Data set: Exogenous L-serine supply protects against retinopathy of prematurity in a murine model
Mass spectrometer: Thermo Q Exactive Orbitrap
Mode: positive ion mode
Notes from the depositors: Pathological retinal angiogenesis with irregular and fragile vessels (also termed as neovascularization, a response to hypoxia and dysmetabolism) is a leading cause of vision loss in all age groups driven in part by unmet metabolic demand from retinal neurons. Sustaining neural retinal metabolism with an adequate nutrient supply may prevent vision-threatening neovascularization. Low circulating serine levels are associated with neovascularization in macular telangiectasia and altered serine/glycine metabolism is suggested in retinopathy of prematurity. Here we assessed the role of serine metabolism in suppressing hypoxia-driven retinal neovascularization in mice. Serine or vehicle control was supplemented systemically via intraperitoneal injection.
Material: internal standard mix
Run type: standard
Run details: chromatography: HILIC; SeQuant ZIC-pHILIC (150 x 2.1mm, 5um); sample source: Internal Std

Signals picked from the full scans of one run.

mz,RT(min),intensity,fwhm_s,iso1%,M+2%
515.4110,6.83,7.4e3,17,-,-
166.0493,6.83,6.7e3,27,-,-
89.0349,6.85,5.6e4,7,-,-
89.0713,6.85,5.5e4,8,-,-
137.0818,6.85,5.3e4,8,-,-
128.0817,6.85,4.9e4,7,-,-
100.0508,6.85,4.1e4,8,-,-
116.0819,6.85,3.7e4,11,-,-
131.0812,6.85,3.5e4,8,-,-
103.0867,6.85,3.2e4,5,-,-
99.0668,6.85,3.0e4,8,-,-
129.0657,6.85,2.6e4,8,-,-
156.0762,6.85,2.5e4,8,-,-
99.0919,6.85,2.0e4,7,-,-
145.0967,6.85,1.7e4,7,-,-
174.0867,6.85,1.3e4,13,-,-
69.0453,6.85,1.2e4,25,-,-
166.0718,6.85,6.3e3,20,-,-
169.1329,6.88,7.5e3,59,-,-
150.0578,6.88,6.6e3,32,-,-
170.0918,6.90,2.2e4,8,-,-
72.0449,6.90,1.5e4,9,-,-
126.0773,6.90,9.3e3,31,-,-
150.0544,6.90,8.6e3,94,-,-
122.0594,6.90,6.8e3,36,-,-
105.9535,6.92,5.5e4,12,-,-
146.9483,6.92,1.4e4,8,-,-
182.1017,6.92,7.4e3,15,-,-
124.1119,6.92,7.3e3,27,-,-
170.1533,6.94,7.9e3,69,-,-
88.4579,6.94,6.1e3,20,-,-
251.0311,6.97,8.5e3,75,-,-
74.1086,6.97,7.0e3,13,-,-
160.0963,6.97,6.5e3,24,-,-
218.9355,6.99,7.1e3,20,-,-
274.9306,6.99,6.9e3,56,-,-
142.0860,7.01,1.8e4,72,-,-
159.0466,7.01,8.3e3,55,-,-
313.2724,7.01,7.6e3,20,-,-
278.9021,7.01,7.5e3,75,-,-
